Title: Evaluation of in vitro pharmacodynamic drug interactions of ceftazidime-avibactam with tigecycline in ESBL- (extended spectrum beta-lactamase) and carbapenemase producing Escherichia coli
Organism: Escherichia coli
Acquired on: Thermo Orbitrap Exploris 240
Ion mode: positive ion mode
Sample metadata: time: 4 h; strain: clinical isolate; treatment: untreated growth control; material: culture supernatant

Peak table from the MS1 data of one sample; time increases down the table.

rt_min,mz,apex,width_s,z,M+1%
11.56,147.113,1.1e6,12,-,-
11.56,86.095,9.9e5,9,-,-
11.56,65.050,7.8e5,10,-,-
11.56,243.170,6.5e5,12,-,-
11.58,118.086,4.5e6,5,-,-
11.58,129.102,8.7e5,12,-,-
11.59,597.335,4.6e6,10,1,27
11.59,554.304,1.5e6,9,1,32
11.59,260.208,9.5e5,9,-,-
11.59,416.261,7.0e5,7,1,20
11.61,810.361,2.5e6,11,1,39
11.61,357.249,1.5e6,14,1,17
11.61,294.167,1.4e6,12,-,-
11.61,379.208,1.1e6,8,1,21
11.61,630.272,8.6e5,8,-,-
11.61,472.287,6.6e5,17,1,17
11.62,248.124,9.0e5,6,1,27
11.62,604.282,6.4e5,7,-,-
11.64,205.082,2.1e6,6,1,9
11.64,74.060,8.0e5,20,-,-
11.65,271.090,5.4e6,6,1,10
11.65,497.208,2.4e6,5,1,24
11.65,250.105,1.4e6,5,-,-
11.65,352.063,6.4e5,6,-,-
11.65,418.249,6.1e5,10,-,-
11.65,74.059,6.0e5,5,-,-
11.67,375.223,4.6e6,7,1,15
11.67,287.064,1.0e6,6,-,-
11.67,375.234,7.8e5,6,-,-
11.67,213.087,6.0e5,6,-,-
11.67,192.086,5.9e5,9,-,-
11.68,504.277,3.3e6,7,1,21
11.68,594.791,6.2e5,7,2,58
11.68,187.071,5.3e5,8,-,-
11.70,249.145,3.2e6,6,2,26
11.70,497.282,2.2e6,8,1,22
11.70,184.073,1.8e6,15,-,-
11.70,350.155,1.0e6,6,1,13
11.70,189.134,6.8e5,6,-,-
11.71,150.058,3.7e6,36,-,-
11.71,257.161,1.2e6,7,2,32
11.71,573.251,8.8e5,11,-,-
11.73,118.086,5.0e6,21,-,-
11.73,90.055,3.4e6,18,-,-
11.73,362.155,1.7e6,6,1,17
11.73,189.087,8.3e5,8,-,-
11.73,346.221,8.2e5,7,-,-
11.75,553.290,1.1e6,12,2,61
11.75,294.707,5.7e5,10,2,41
11.76,295.095,2.4e6,6,1,12
11.76,331.234,2.0e6,8,1,22
11.76,376.171,1.2e6,6,1,16
11.76,432.281,5.6e5,7,-,-
11.76,588.407,5.4e5,7,1,28
11.78,86.096,4.3e6,7,-,-
11.78,416.159,2.2e6,7,1,18
11.78,471.292,1.7e6,8,1,20
11.78,544.319,6.3e5,7,1,22
11.78,373.171,5.9e5,8,-,-
11.81,156.082,8.1e5,11,-,-
11.82,134.045,2.0e6,6,-,-
11.82,88.039,5.6e5,7,-,-
11.84,460.251,6.8e5,8,1,17
11.84,138.058,5.8e5,7,-,-
11.85,274.175,8.3e5,7,-,-
11.85,178.058,7.0e5,15,-,-
11.87,474.292,5.8e5,9,1,35
11.89,294.167,4.3e6,12,1,15
11.89,526.298,8.7e5,9,1,34
11.89,70.064,8.6e5,10,-,-
11.90,275.184,2.1e6,7,1,11
11.90,448.182,6.3e5,8,-,-
11.90,115.088,6.2e5,11,-,-
11.90,95.060,5.7e5,8,-,-
11.92,157.074,2.2e6,13,1,9
11.92,163.071,6.9e5,7,-,-
11.92,407.228,6.0e5,6,-,-
11.93,205.082,4.5e6,6,1,10
11.93,274.179,9.5e5,8,-,-
11.93,156.071,8.4e5,13,-,-
11.95,235.119,3.9e6,9,1,15
11.95,175.144,3.1e6,7,1,8
11.95,156.073,1.2e6,8,-,-
11.95,187.071,8.4e5,6,-,-
11.95,254.127,8.2e5,9,1,18
11.95,821.425,7.5e5,13,1,44
11.96,411.216,5.7e6,12,2,37
11.96,375.235,1.2e6,14,1,25
11.96,129.102,9.9e5,6,-,-
11.96,95.060,6.7e5,4,-,-
11.98,498.303,7.7e5,6,1,26
11.99,86.096,4.1e6,13,-,-
11.99,414.271,1.1e6,11,1,21
11.99,331.234,1.1e6,7,1,25
12.01,469.276,1.1e6,7,1,30
12.01,84.080,7.7e5,11,-,-
12.02,491.355,6.2e6,6,1,22
12.02,247.178,3.7e6,7,1,9
12.02,129.102,1.8e6,6,-,-
12.02,84.079,1.0e6,8,-,-
